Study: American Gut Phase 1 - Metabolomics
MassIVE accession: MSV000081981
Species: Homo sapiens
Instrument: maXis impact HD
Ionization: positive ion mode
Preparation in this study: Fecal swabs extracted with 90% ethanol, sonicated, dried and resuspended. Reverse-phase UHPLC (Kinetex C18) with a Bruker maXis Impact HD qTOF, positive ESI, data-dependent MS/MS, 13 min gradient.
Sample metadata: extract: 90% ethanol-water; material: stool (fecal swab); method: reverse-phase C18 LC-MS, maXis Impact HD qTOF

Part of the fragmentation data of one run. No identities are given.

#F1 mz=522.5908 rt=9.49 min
95.0830|3 190.8987|7 208.9083|2 215.0271|3 250.2453|2 256.2621|2 264.2717|3 280.9995|3 282.2753|2 479.3234|10 506.4852|3 518.5024|2 520.5936|11 522.5967|100

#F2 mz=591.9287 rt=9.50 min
310.3097|100 311.3116|50 313.2680|40 327.3364|36 355.0663|33 576.4326|35 588.2416|36 588.5714|83 589.3569|80 589.4302|47 589.4901|51 589.5468|35 590.3347|36 590.4047|44

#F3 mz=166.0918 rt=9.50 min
83.0590|5 84.0460|6 91.0512|4 123.0431|5 123.0759|4 124.0850|100 125.0809|10 127.1192|3 148.0826|4 150.0579|4

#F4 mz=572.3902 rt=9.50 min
80.9459|7 87.9774|7 227.1973|9 227.2206|8 284.2972|7 406.1217|8 411.6972|6 449.1924|6 518.9705|10 544.4048|6 569.4418|9 570.4580|7 570.5621|7 572.3898|100

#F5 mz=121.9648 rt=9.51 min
80.9387|7 121.9656|100

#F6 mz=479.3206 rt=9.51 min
98.9830|48 116.9938|12 140.0105|8 177.0118|12 177.1640|12 256.2622|13 267.1710|36 305.1957|9 311.1339|10 326.7759|8 420.2562|12 476.4597|10 476.8365|11 479.3255|100

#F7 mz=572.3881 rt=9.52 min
115.0479|8 184.0505|6 191.9438|6 227.1998|6 237.1531|6 329.2426|6 484.9362|6 540.2748|6 569.3246|15 569.9313|6 570.3207|10 570.4126|10 570.5500|6 572.3929|100

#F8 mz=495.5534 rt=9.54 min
87.0460|19 98.9835|100 158.9645|27 202.0704|20 242.2890|30 332.2647|24 376.3536|25 423.2404|23 426.4686|20 435.2710|20 439.8412|23 454.3385|21 457.3623|50 493.5531|87

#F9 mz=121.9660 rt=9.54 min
80.9382|4 121.9654|100

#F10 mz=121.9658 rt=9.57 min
97.4093|5 121.9652|100

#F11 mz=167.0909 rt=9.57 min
85.0404|6 107.9757|4 124.0865|100 124.8367|6 125.0875|24 148.0845|8 150.0666|8

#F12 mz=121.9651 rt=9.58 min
82.7301|3 121.9650|100

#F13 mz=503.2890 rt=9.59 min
102.0528|26 112.0465|40 264.2776|23 328.9945|25 399.2316|50 415.2224|29 457.2646|33 458.3026|28 460.9865|38 487.3974|26 500.3939|34 501.3002|33 501.3343|100 501.3747|31

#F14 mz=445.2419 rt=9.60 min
117.0899|9 160.9671|6 203.1095|9 209.0790|6 234.9425|10 265.2185|6 270.1801|9 278.9966|6 399.1816|7 399.2434|26 442.4060|8 443.2922|45 443.3318|78 445.2444|100

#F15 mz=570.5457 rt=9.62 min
163.1463|6 266.2798|15 284.2924|24 285.2981|6 311.3076|5 326.3135|5 510.0464|5 534.5330|9 552.5337|33 553.5305|15 567.3547|4 568.3658|5 568.4217|4 570.5479|100

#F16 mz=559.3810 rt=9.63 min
90.9758|9 124.0862|14 226.9575|8 233.0125|7 241.1412|7 244.0516|7 255.1644|9 399.1653|7 422.9608|8 515.3215|26 516.3204|20 557.3566|8 557.7600|11 559.3809|100

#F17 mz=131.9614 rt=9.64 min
86.0952|27 115.0477|8 121.9650|100

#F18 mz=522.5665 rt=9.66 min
84.0446|30 87.0573|30 147.1189|34 186.1229|36 193.0892|28 255.1298|31 332.1098|38 419.0309|31 447.8615|31 466.3079|30 479.3235|66 480.3344|76 483.0297|29 520.5835|100

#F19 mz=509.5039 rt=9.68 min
226.2141|11 253.2497|13 253.2729|11 254.2466|99 271.2706|25 281.2944|24 282.2794|99 283.2838|38 299.2981|22 300.3017|14 310.3118|18 327.3348|12 506.3583|10 509.5099|100

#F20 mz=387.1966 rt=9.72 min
191.0586|10 283.1467|10 294.1117|12 311.0789|10 328.0833|6 341.1884|15 343.1942|10 348.7848|9 385.1800|8 385.2499|56 385.2949|7 385.3238|7 387.2008|100

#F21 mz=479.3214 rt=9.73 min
85.0288|6 98.9852|22 156.0162|4 170.0355|6 233.0775|5 267.1691|4 271.3358|5 311.1109|5 361.1664|9 436.3432|4 475.8134|6 476.3950|4 477.3019|8 479.3242|100

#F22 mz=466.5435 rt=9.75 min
80.9470|71 137.1284|100 182.1482|66 214.2521|46 268.1424|66 276.2332|60 298.1066|57 300.8124|74 331.1327|66 347.2228|57 424.9609|60 461.7616|89 463.4475|63 464.3527|66

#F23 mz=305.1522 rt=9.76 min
91.0545|16 124.0838|5 138.9056|6 172.9764|6 184.8637|11 189.1229|6 303.1307|10 305.1546|100

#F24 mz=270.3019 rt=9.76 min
135.0248|13 148.1086|18 172.0980|18 189.1146|19 190.8987|24 202.9846|15 212.1172|19 230.1373|100 230.2488|14 254.2431|25

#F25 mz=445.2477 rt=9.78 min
149.0856|12 158.9561|11 168.0339|9 206.8716|7 242.9212|8 363.0014|9 368.3332|9 381.0942|10 399.2353|15 400.2423|9 442.3614|8 443.2362|8 443.3339|100 443.4013|8

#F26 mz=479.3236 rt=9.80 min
87.0402|5 98.9834|10 116.9941|6 138.0334|4 148.9334|5 226.9496|5 243.9433|6 267.1724|8 311.1377|11 419.2381|5 472.1618|4 476.4084|4 477.3631|4 479.3231|100

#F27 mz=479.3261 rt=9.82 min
90.9777|3 98.9864|6 124.9357|4 140.9115|3 208.9424|4 239.1400|3 244.9752|3 267.1742|7 311.1338|8 351.1494|3 419.2426|4 421.1890|3 436.3641|3 479.3229|100

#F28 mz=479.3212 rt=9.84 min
98.9831|32 116.9928|5 124.9374|11 185.0316|5 209.0337|6 267.1451|4 267.1753|14 281.1177|5 311.1300|14 365.1574|4 384.2418|4 443.0053|5 477.3070|6 479.3225|100

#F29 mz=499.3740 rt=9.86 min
87.0452|5 101.0681|5 133.0232|43 194.1184|5 283.1749|4 411.2838|7 411.3099|5 457.3272|7 495.5840|6 496.3375|10 496.5749|13 497.3352|5 497.4331|7 499.3738|100

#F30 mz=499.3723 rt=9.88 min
133.0225|26 147.0146|5 177.1240|6 199.1698|6 258.2825|5 284.8117|5 367.1553|7 457.2983|8 457.3448|16 459.3519|9 460.9978|9 496.5692|18 497.5722|12 499.3724|100
